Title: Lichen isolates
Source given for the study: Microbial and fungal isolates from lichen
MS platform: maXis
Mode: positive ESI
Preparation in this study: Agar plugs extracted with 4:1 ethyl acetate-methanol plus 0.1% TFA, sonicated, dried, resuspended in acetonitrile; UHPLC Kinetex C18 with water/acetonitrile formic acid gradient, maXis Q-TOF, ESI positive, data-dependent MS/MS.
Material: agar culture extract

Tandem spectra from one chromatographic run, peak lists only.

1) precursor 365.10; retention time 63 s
msms = [(71.41, 5), (121.08, 5), (139.13, 8), (139.25, 5), (148.06, 6), (168.40, 5), (183.53, 5), (185.04, 5), (185.60, 8), (186.04, 6), (188.03, 6), (196.11, 5), (203.05, 6), (217.11, 5), (218.98, 5), (226.96, 5), (229.12, 5), (253.51, 5), (290.57, 7), (305.50, 5), (309.73, 6), (325.09, 6), (328.87, 6), (331.10, 6), (331.13, 5), (359.72, 5), (361.02, 5), (365.11, 100)]

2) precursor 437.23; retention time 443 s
msms = [(115.05, 10), (132.99, 9), (161.02, 11), (165.03, 12), (171.12, 8), (184.10, 11), (205.83, 10), (206.09, 10), (228.36, 11), (253.03, 10), (276.17, 9), (323.65, 9), (331.51, 10), (331.92, 11), (346.19, 13), (346.33, 10), (354.95, 8), (371.54, 9), (373.85, 9), (389.15, 10), (389.49, 11), (395.08, 10), (419.19, 10), (431.69, 9), (433.91, 10), (436.94, 8), (437.17, 9), (437.24, 100)]

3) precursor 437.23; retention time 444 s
msms = [(58.59, 11), (71.43, 8), (103.03, 11), (108.03, 9), (156.03, 7), (167.19, 7), (192.04, 11), (197.12, 7), (220.62, 8), (231.04, 8), (238.14, 10), (256.14, 9), (288.21, 7), (297.15, 8), (319.97, 9), (320.16, 7), (321.86, 7), (375.22, 8), (378.77, 12), (392.68, 7), (400.64, 7), (402.53, 8), (422.46, 11), (425.86, 8), (432.68, 11), (437.17, 9), (437.24, 100), (437.58, 8)]

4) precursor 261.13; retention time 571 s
msms = [(59.69, 7), (78.76, 8), (85.27, 6), (109.42, 8), (132.94, 8), (134.10, 7), (135.81, 6), (146.95, 7), (147.61, 7), (179.11, 9), (180.03, 8), (195.95, 7), (199.86, 7), (200.89, 6), (204.96, 8), (205.08, 7), (213.53, 10), (214.43, 7), (216.19, 9), (217.85, 6), (218.99, 8), (229.02, 7), (229.92, 7), (236.95, 5), (240.95, 9), (245.06, 8), (245.90, 7), (261.13, 100)]

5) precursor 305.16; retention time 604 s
msms = [(48.38, 10), (112.36, 8), (120.88, 7), (140.07, 8), (158.46, 9), (179.87, 7), (199.87, 7), (208.88, 6), (211.86, 9), (213.26, 6), (248.04, 7), (250.04, 7), (271.44, 9), (280.87, 5), (287.13, 6), (288.01, 6), (301.10, 6), (303.14, 8), (304.93, 13), (305.16, 100), (305.25, 17)]

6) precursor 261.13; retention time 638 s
msms = [(54.11, 5), (55.86, 9), (72.82, 6), (129.40, 5), (147.96, 6), (155.64, 5), (185.01, 6), (200.08, 6), (208.96, 5), (214.86, 6), (218.93, 5), (221.95, 5), (251.84, 6), (252.44, 5), (258.63, 6), (261.04, 5), (261.13, 100)]

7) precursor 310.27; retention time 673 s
msms = [(138.16, 5), (146.94, 7), (164.97, 5), (184.88, 9), (205.02, 5), (206.82, 6), (209.09, 5), (231.27, 6), (254.87, 5), (255.91, 4), (262.22, 4), (267.93, 4), (282.54, 4), (290.38, 5), (291.30, 10), (310.27, 100)]

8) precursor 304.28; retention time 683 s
msms = [(70.86, 2), (74.70, 3), (90.78, 2), (99.34, 2), (118.09, 3), (124.81, 3), (148.38, 2), (148.44, 2), (154.70, 3), (163.85, 3), (175.02, 3), (180.88, 2), (182.43, 3), (197.13, 2), (205.50, 3), (207.54, 3), (208.00, 3), (208.68, 3), (211.07, 2), (224.12, 3), (238.94, 3), (256.26, 3), (257.27, 4), (259.90, 3), (286.49, 2), (302.22, 2), (304.28, 100), (304.34, 4)]

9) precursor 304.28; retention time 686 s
msms = [(46.42, 49), (85.07, 54), (100.55, 50), (139.89, 60), (170.70, 46), (172.08, 50), (178.18, 55), (232.80, 52), (253.29, 85), (256.26, 46), (256.29, 54), (257.27, 44), (265.90, 52), (267.96, 62), (280.30, 60), (281.87, 45), (281.90, 59), (281.92, 45), (302.21, 44), (302.29, 50), (304.28, 100)]

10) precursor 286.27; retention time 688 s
msms = [(50.39, 4), (51.91, 5), (55.53, 4), (61.94, 4), (66.53, 4), (68.65, 5), (71.73, 5), (78.91, 5), (89.73, 4), (100.08, 10), (106.09, 5), (117.95, 5), (145.15, 4), (174.93, 6), (174.96, 5), (182.60, 6), (195.17, 4), (197.78, 4), (201.38, 7), (215.77, 6), (227.88, 4), (245.11, 4), (268.14, 5), (268.26, 100), (269.27, 6), (284.23, 6), (286.27, 59), (286.35, 5)]

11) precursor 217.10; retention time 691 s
msms = [(48.31, 9), (59.96, 7), (92.47, 6), (92.75, 10), (93.00, 6), (102.36, 6), (113.13, 7), (115.35, 9), (128.96, 9), (130.01, 7), (133.91, 10), (157.97, 7), (176.97, 6), (181.44, 8), (186.45, 8), (194.94, 6), (213.86, 6), (217.10, 100), (217.14, 5)]

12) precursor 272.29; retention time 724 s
msms = [(77.58, 5), (108.94, 6), (111.02, 6), (123.33, 5), (134.47, 5), (160.91, 5), (173.20, 5), (181.03, 4), (188.92, 6), (190.98, 5), (192.23, 5), (193.46, 5), (206.09, 5), (209.94, 6), (212.00, 5), (212.65, 5), (219.93, 8), (222.05, 6), (225.03, 5), (229.19, 5), (237.50, 7), (272.16, 6), (272.25, 7), (272.29, 100)]

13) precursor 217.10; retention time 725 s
msms = [(78.33, 11), (82.00, 7), (124.82, 8), (145.76, 7), (156.89, 10), (162.41, 7), (187.45, 7), (217.10, 100)]

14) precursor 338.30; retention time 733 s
msms = [(48.95, 5), (75.45, 4), (79.82, 5), (94.68, 4), (107.37, 6), (115.90, 6), (116.70, 5), (123.08, 4), (125.02, 5), (151.73, 6), (158.10, 4), (200.79, 5), (207.53, 4), (222.53, 4), (243.24, 4), (245.75, 6), (248.37, 4), (253.47, 5), (255.03, 6), (260.36, 5), (260.53, 7), (277.21, 5), (280.09, 4), (281.91, 6), (326.07, 5), (336.21, 5), (338.12, 6), (338.30, 100)]

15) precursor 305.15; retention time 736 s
msms = [(45.88, 10), (49.90, 7), (70.62, 7), (129.98, 7), (157.26, 7), (184.89, 7), (188.01, 10), (189.05, 7), (189.87, 8), (190.88, 7), (208.88, 7), (218.90, 8), (219.90, 6), (226.89, 8), (237.87, 7), (237.90, 6), (246.89, 6), (247.37, 9), (262.86, 6), (263.06, 7), (263.91, 7), (304.93, 7), (305.16, 100)]

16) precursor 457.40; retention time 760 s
msms = [(56.94, 5), (71.36, 6), (112.07, 5), (115.10, 4), (116.07, 11), (158.08, 5), (171.02, 3), (203.09, 4), (247.17, 3), (307.32, 4), (319.34, 4), (351.18, 5), (356.86, 3), (380.29, 4), (381.33, 4), (387.34, 5), (397.01, 5), (398.31, 4), (398.34, 4), (402.40, 4), (403.42, 5), (413.95, 4), (423.28, 4), (425.81, 5), (433.23, 4), (435.74, 4), (450.63, 4), (457.40, 100)]

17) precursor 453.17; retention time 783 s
msms = [(98.57, 6), (108.52, 5), (118.73, 7), (130.88, 6), (147.84, 6), (169.33, 5), (173.09, 7), (215.28, 5), (237.16, 9), (237.19, 6), (239.16, 100), (240.17, 12), (250.56, 6), (311.28, 5), (409.90, 5), (411.12, 7), (435.33, 7), (435.36, 6), (453.16, 34)]

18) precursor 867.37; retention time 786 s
msms = [(206.82, 5), (208.71, 6), (209.13, 4), (226.95, 5), (237.69, 5), (239.51, 4), (250.15, 4), (307.80, 4), (343.54, 4), (346.56, 6), (372.06, 4), (375.18, 4), (424.34, 4), (428.70, 5), (432.18, 6), (437.19, 17), (450.29, 4), (451.96, 4), (453.17, 100), (454.17, 24), (455.16, 18), (456.16, 4), (616.82, 5), (830.05, 4), (853.01, 4)]

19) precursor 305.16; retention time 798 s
msms = [(49.81, 7), (76.72, 4), (103.75, 4), (122.25, 7), (122.51, 4), (126.95, 5), (135.00, 5), (139.72, 5), (156.89, 5), (179.11, 5), (191.18, 4), (220.13, 4), (221.98, 4), (239.17, 5), (239.98, 6), (241.16, 5), (261.20, 4), (277.15, 5), (280.86, 5), (280.90, 4), (282.52, 6), (283.54, 4), (303.14, 8), (303.18, 4), (304.91, 7), (305.16, 100), (305.26, 10)]

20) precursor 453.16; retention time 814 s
msms = [(107.05, 7), (163.22, 9), (173.09, 7), (195.22, 10), (201.08, 7), (236.14, 8), (236.87, 6), (236.90, 7), (240.17, 8), (286.17, 9), (290.90, 6), (319.83, 6), (337.33, 10), (344.95, 8), (391.83, 6), (410.83, 6), (436.36, 8), (450.12, 7), (451.21, 5), (451.28, 10), (451.40, 7), (453.16, 100), (453.25, 7)]

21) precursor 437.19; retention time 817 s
msms = [(125.01, 6), (143.13, 7), (156.14, 7), (171.02, 5), (174.23, 7), (210.98, 6), (229.13, 7), (239.16, 7), (258.48, 8), (269.30, 5), (276.26, 6), (279.96, 7), (308.94, 7), (311.86, 7), (317.21, 6), (337.25, 6), (340.49, 9), (348.02, 8), (351.50, 6), (358.36, 6), (407.72, 6), (421.36, 14), (422.37, 8), (427.35, 7), (435.20, 7), (437.03, 7), (437.19, 100), (437.35, 7)]

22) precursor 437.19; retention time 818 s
msms = [(158.03, 9), (182.04, 7), (267.75, 6), (285.90, 8), (288.91, 7), (297.88, 6), (303.12, 8), (309.14, 6), (315.14, 7), (347.34, 7), (350.99, 8), (365.16, 6), (381.32, 8), (381.36, 7), (384.30, 6), (396.86, 8), (400.42, 7), (401.84, 9), (419.38, 6), (419.42, 8), (421.36, 28), (421.43, 7), (422.36, 8), (425.67, 7), (426.78, 7), (437.20, 100), (437.23, 26), (437.39, 11)]

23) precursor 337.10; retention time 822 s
msms = [(64.67, 5), (68.95, 5), (88.19, 5), (88.69, 5), (132.99, 6), (135.00, 5), (181.04, 5), (223.94, 8), (231.87, 6), (276.14, 5), (285.49, 6), (294.97, 6), (335.09, 6), (335.30, 6), (337.10, 100), (337.18, 5), (337.23, 6)]

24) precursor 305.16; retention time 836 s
msms = [(50.38, 5), (78.06, 6), (81.13, 6), (135.11, 7), (143.86, 5), (163.65, 5), (202.69, 6), (208.97, 7), (221.17, 6), (221.23, 7), (224.95, 7), (228.42, 9), (239.16, 7), (241.16, 5), (252.13, 5), (258.88, 5), (260.78, 6), (261.87, 5), (262.86, 6), (263.90, 6), (284.27, 6), (290.46, 5), (296.02, 5), (302.92, 8), (303.13, 30), (303.19, 5), (303.36, 5), (305.16, 100)]

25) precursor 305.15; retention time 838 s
msms = [(54.11, 5), (63.38, 6), (68.24, 4), (91.90, 5), (108.58, 4), (112.85, 4), (129.08, 7), (149.02, 5), (161.06, 4), (172.99, 7), (187.94, 6), (212.97, 4), (221.09, 4), (229.84, 4), (241.15, 4), (245.90, 4), (259.17, 4), (263.89, 3), (271.64, 4), (275.53, 4), (279.09, 4), (280.41, 4), (299.70, 4), (302.90, 4), (303.14, 38), (305.06, 5), (305.16, 100), (305.25, 5)]

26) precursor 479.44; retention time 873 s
msms = [(121.97, 7), (125.11, 7), (151.09, 8), (155.05, 7), (225.14, 8), (227.15, 8), (255.42, 8), (321.32, 17), (322.32, 8), (322.34, 9), (323.32, 7), (328.16, 7), (337.16, 7), (355.00, 8), (381.31, 7), (406.04, 8), (421.37, 14), (426.16, 7), (431.86, 7), (433.84, 9), (461.42, 17), (461.44, 12), (462.43, 12), (463.45, 8), (479.24, 9), (479.29, 9), (479.44, 100), (479.54, 8)]

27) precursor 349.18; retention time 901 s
msms = [(165.71, 5), (178.23, 6), (208.01, 5), (220.94, 6), (221.84, 6), (228.79, 5), (231.03, 6), (231.59, 7), (238.93, 7), (249.15, 6), (255.06, 8), (307.26, 5), (311.12, 6), (315.66, 6), (323.88, 6), (344.96, 5), (347.02, 6), (347.16, 7), (347.26, 32), (349.18, 100), (349.27, 5)]

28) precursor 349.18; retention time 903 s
msms = [(128.22, 9), (162.43, 8), (169.86, 9), (178.52, 10), (208.01, 10), (218.05, 7), (221.12, 8), (224.91, 10), (234.56, 7), (245.14, 8), (255.33, 10), (260.11, 9), (268.42, 9), (270.97, 7), (275.01, 7), (282.84, 6), (283.34, 7), (301.55, 7), (308.87, 7), (323.03, 7), (346.14, 7), (347.15, 12), (347.27, 18), (349.13, 7), (349.18, 100), (349.27, 6)]

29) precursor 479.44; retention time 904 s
msms = [(125.11, 7), (129.99, 6), (146.02, 7), (169.08, 6), (169.60, 8), (171.01, 6), (221.15, 6), (225.15, 11), (227.16, 6), (250.52, 7), (273.13, 8), (285.58, 6), (295.66, 7), (321.32, 20), (322.33, 7), (331.22, 6), (351.92, 7), (388.31, 6), (421.36, 8), (422.36, 12), (436.78, 6), (442.68, 6), (459.27, 6), (461.43, 38), (462.43, 28), (477.42, 10), (479.38, 6), (479.44, 100)]

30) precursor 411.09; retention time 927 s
msms = [(101.53, 6), (129.09, 7), (141.27, 8), (151.14, 8), (171.31, 8), (195.55, 11), (209.14, 6), (239.31, 6), (265.79, 7), (265.90, 7), (296.07, 8), (315.16, 6), (329.24, 8), (337.13, 8), (357.23, 7), (359.24, 6), (372.17, 6), (409.17, 6), (409.33, 5), (411.09, 100), (411.16, 6), (411.28, 8), (411.31, 7)]

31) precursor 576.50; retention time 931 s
msms = [(47.90, 8), (78.75, 9), (101.09, 6), (122.34, 8), (143.87, 7), (155.35, 7), (172.86, 6), (211.90, 6), (219.17, 7), (296.16, 6), (297.24, 5), (298.31, 7), (299.32, 6), (301.14, 100), (301.20, 9), (302.15, 10), (303.14, 8), (388.32, 7), (443.02, 8), (479.45, 6), (513.23, 10), (531.15, 6), (533.06, 7), (574.46, 6), (576.34, 6), (576.39, 5), (576.49, 24)]

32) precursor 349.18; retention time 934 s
msms = [(135.08, 7), (150.06, 9), (172.48, 7), (203.14, 8), (207.00, 8), (221.10, 7), (222.99, 8), (231.05, 7), (235.95, 7), (239.98, 8), (245.07, 9), (247.08, 6), (265.88, 9), (269.02, 6), (278.69, 9), (282.87, 7), (291.07, 6), (293.07, 8), (293.21, 11), (303.71, 6), (308.28, 7), (324.10, 8), (325.10, 9), (329.19, 8), (338.14, 8), (347.20, 8), (347.26, 7), (349.18, 100)]

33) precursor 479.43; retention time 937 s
msms = [(50.42, 4), (70.99, 4), (85.89, 5), (179.11, 4), (188.49, 5), (205.25, 6), (212.56, 5), (267.82, 5), (275.67, 4), (301.14, 8), (320.39, 5), (321.32, 4), (322.33, 7), (337.13, 5), (353.84, 6), (355.28, 4), (405.36, 4), (421.36, 7), (422.24, 5), (422.36, 5), (440.08, 5), (461.43, 47), (462.43, 9), (463.42, 8), (476.28, 5), (476.32, 4), (477.42, 6), (479.43, 100)]

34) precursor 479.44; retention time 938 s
msms = [(93.86, 7), (151.13, 6), (158.97, 7), (204.97, 6), (217.21, 5), (225.14, 7), (225.17, 6), (301.14, 5), (302.15, 8), (318.57, 6), (321.26, 6), (322.33, 7), (329.18, 6), (353.85, 5), (393.07, 6), (404.15, 6), (404.73, 6), (421.36, 14), (423.37, 15), (431.79, 5), (433.90, 6), (461.43, 29), (462.43, 9), (463.43, 8), (463.46, 6), (476.43, 6), (477.79, 5), (479.44, 100)]

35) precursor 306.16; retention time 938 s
msms = [(71.88, 19), (74.95, 17), (80.83, 26), (86.28, 22), (121.44, 24), (128.83, 17), (132.95, 18), (149.02, 100), (153.12, 19), (160.14, 25), (164.47, 19), (173.26, 16), (177.73, 27), (179.68, 18), (190.67, 17), (190.93, 21), (207.38, 31), (245.14, 21), (245.76, 18), (253.92, 17), (255.05, 20), (289.45, 23), (291.07, 20), (291.99, 22), (306.09, 16), (306.16, 68)]

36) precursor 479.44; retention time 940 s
msms = [(103.06, 6), (119.05, 8), (168.42, 6), (169.08, 8), (173.08, 7), (227.16, 8), (265.12, 6), (303.21, 6), (314.48, 6), (321.32, 10), (345.92, 8), (364.86, 6), (370.63, 6), (405.37, 6), (421.36, 15), (425.81, 6), (445.19, 6), (450.56, 6), (451.82, 8), (459.40, 7), (461.43, 42), (462.42, 28), (463.42, 10), (464.41, 6), (465.42, 6), (477.42, 16), (477.92, 7), (479.44, 100)]

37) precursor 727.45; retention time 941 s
msms = [(90.97, 6), (112.68, 6), (184.07, 8), (262.10, 6), (276.93, 5), (342.82, 7), (345.21, 8), (362.93, 5), (449.39, 7), (455.81, 6), (456.45, 6), (463.25, 6), (559.76, 5), (591.41, 5), (592.81, 8), (593.27, 7), (596.72, 6), (626.14, 6), (681.04, 6), (684.02, 6), (691.25, 6), (698.58, 6), (712.51, 6), (727.46, 100)]

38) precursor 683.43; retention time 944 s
msms = [(100.78, 5), (120.33, 6), (150.79, 5), (275.53, 5), (355.18, 7), (378.82, 5), (401.19, 5), (409.31, 7), (453.25, 6), (482.89, 5), (505.00, 5), (548.17, 7), (587.25, 6), (590.80, 5), (599.37, 6), (613.36, 5), (683.36, 6), (683.43, 100)]

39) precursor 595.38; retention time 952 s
msms = [(111.04, 5), (119.37, 6), (128.95, 8), (142.06, 7), (157.05, 5), (173.07, 5), (177.10, 7), (183.10, 5), (185.12, 7), (199.10, 6), (244.12, 7), (255.15, 6), (264.68, 7), (265.96, 5), (270.93, 7), (321.10, 5), (331.17, 7), (388.84, 5), (438.12, 6), (457.36, 5), (469.24, 5), (535.86, 5), (537.13, 5), (550.27, 5), (592.48, 4), (593.49, 12), (595.31, 5), (595.38, 100)]

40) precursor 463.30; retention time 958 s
msms = [(141.06, 8), (155.06, 7), (156.07, 7), (158.96, 7), (166.77, 5), (191.09, 6), (207.17, 6), (215.11, 6), (228.90, 6), (291.19, 6), (298.06, 6), (311.93, 6), (332.52, 5), (338.16, 5), (339.17, 6), (346.77, 6), (349.40, 7), (352.66, 5), (369.02, 6), (375.17, 6), (377.20, 8), (393.21, 6), (419.12, 6), (431.57, 5), (460.34, 6), (462.94, 5), (463.12, 6), (463.30, 100)]

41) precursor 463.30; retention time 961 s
msms = [(100.16, 5), (111.04, 5), (129.97, 5), (135.00, 6), (141.16, 5), (156.07, 6), (161.91, 5), (172.06, 6), (188.07, 5), (206.02, 5), (215.09, 5), (226.95, 5), (239.29, 5), (276.80, 5), (288.55, 5), (295.17, 5), (329.25, 6), (333.12, 4), (337.17, 6), (337.27, 8), (377.20, 4), (412.21, 6), (420.99, 5), (443.24, 4), (461.12, 7), (463.30, 100), (463.39, 6)]

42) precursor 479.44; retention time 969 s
msms = [(48.54, 9), (101.04, 9), (124.66, 8), (185.26, 7), (199.09, 8), (222.30, 7), (225.14, 24), (266.11, 7), (321.32, 8), (336.69, 8), (341.02, 7), (420.28, 9), (421.36, 45), (421.97, 8), (423.37, 16), (432.07, 9), (435.53, 8), (440.52, 8), (441.30, 7), (446.29, 9), (456.84, 8), (461.43, 53), (462.42, 25), (463.43, 15), (463.48, 8), (476.29, 11), (479.28, 7), (479.44, 100)]

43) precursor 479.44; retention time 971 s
msms = [(120.80, 3), (125.11, 5), (140.04, 4), (225.14, 8), (227.19, 3), (259.00, 3), (319.31, 3), (321.33, 3), (341.16, 3), (364.88, 3), (391.25, 4), (415.64, 3), (421.36, 6), (423.37, 8), (424.37, 4), (448.56, 4), (459.34, 3), (461.02, 3), (461.43, 16), (462.43, 9), (462.68, 3), (463.43, 5), (464.41, 4), (477.27, 3), (477.36, 4), (477.44, 5), (479.44, 100), (479.74, 4)]

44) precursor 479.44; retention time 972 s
msms = [(125.11, 7), (153.01, 5), (198.49, 4), (225.13, 8), (225.16, 6), (237.90, 5), (246.10, 5), (249.96, 4), (281.62, 5), (294.96, 5), (312.62, 6), (312.89, 5), (313.30, 4), (356.28, 4), (374.35, 4), (378.17, 6), (392.89, 4), (405.29, 5), (421.36, 6), (422.36, 6), (423.38, 5), (461.42, 35), (462.08, 4), (462.43, 24), (471.45, 5), (477.27, 7), (477.42, 4), (479.44, 100)]

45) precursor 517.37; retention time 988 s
msms = [(108.94, 5), (175.05, 5), (184.98, 5), (254.27, 6), (271.09, 6), (276.05, 6), (292.19, 6), (315.95, 10), (316.41, 6), (337.09, 5), (386.50, 7), (388.99, 7), (480.56, 5), (494.65, 6), (502.42, 6), (515.35, 5), (517.10, 5), (517.37, 100)]

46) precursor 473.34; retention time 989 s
msms = [(121.03, 5), (131.47, 6), (132.90, 5), (142.12, 5), (152.33, 4), (200.95, 5), (213.06, 5), (226.16, 5), (256.14, 5), (261.13, 6), (261.90, 5), (289.17, 5), (301.15, 5), (331.20, 5), (381.57, 5), (420.86, 4), (434.38, 6), (435.29, 5), (448.95, 6), (455.09, 4), (470.36, 5), (471.07, 4), (473.19, 5), (473.29, 7), (473.34, 100), (473.46, 5)]

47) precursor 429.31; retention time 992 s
msms = [(109.64, 7), (137.03, 6), (197.45, 5), (226.95, 10), (236.72, 6), (243.10, 8), (253.22, 8), (291.93, 7), (292.14, 7), (311.28, 6), (330.18, 6), (362.93, 5), (371.17, 5), (398.96, 6), (426.39, 5), (429.25, 5), (429.32, 100)]

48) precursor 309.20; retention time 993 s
msms = [(72.09, 4), (73.22, 4), (80.89, 7), (104.18, 6), (113.35, 5), (116.95, 6), (142.59, 5), (149.02, 11), (174.02, 5), (174.36, 5), (200.88, 5), (221.15, 5), (240.17, 5), (255.19, 5), (262.13, 5), (268.23, 6), (269.27, 5), (286.21, 5), (293.18, 5), (294.05, 6), (294.20, 4), (306.16, 6), (307.16, 19), (308.90, 7), (309.13, 4), (309.20, 100), (309.27, 4), (309.29, 6)]

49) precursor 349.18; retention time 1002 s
msms = [(92.31, 4), (132.70, 4), (144.10, 5), (184.42, 5), (189.27, 7), (201.29, 4), (203.52, 4), (215.87, 5), (242.34, 4), (256.89, 4), (293.21, 4), (307.25, 4), (308.27, 5), (309.19, 4), (309.21, 4), (315.42, 5), (317.27, 6), (336.30, 4), (345.80, 5), (347.08, 5), (347.17, 5), (347.24, 6), (347.44, 4), (349.18, 100), (349.28, 5)]

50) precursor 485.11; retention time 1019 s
msms = [(117.09, 4), (136.69, 5), (152.56, 4), (172.08, 5), (173.08, 7), (226.87, 5), (297.02, 5), (297.13, 5), (298.31, 5), (357.34, 6), (378.84, 4), (396.66, 6), (441.65, 5), (442.29, 5), (464.46, 4), (481.43, 5), (482.30, 4), (482.81, 6), (484.89, 4), (485.11, 100), (485.25, 6), (485.34, 5)]

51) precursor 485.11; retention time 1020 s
msms = [(193.70, 10), (206.48, 9), (216.96, 9), (245.36, 7), (263.29, 10), (302.16, 9), (303.45, 9), (314.83, 9), (319.30, 9), (347.24, 7), (355.23, 7), (359.36, 9), (384.39, 8), (386.82, 8), (401.64, 7), (437.26, 7), (461.76, 11), (482.30, 8), (482.79, 10), (483.26, 7), (485.11, 100), (485.21, 11), (485.25, 6), (485.32, 9), (485.35, 11), (485.48, 7)]
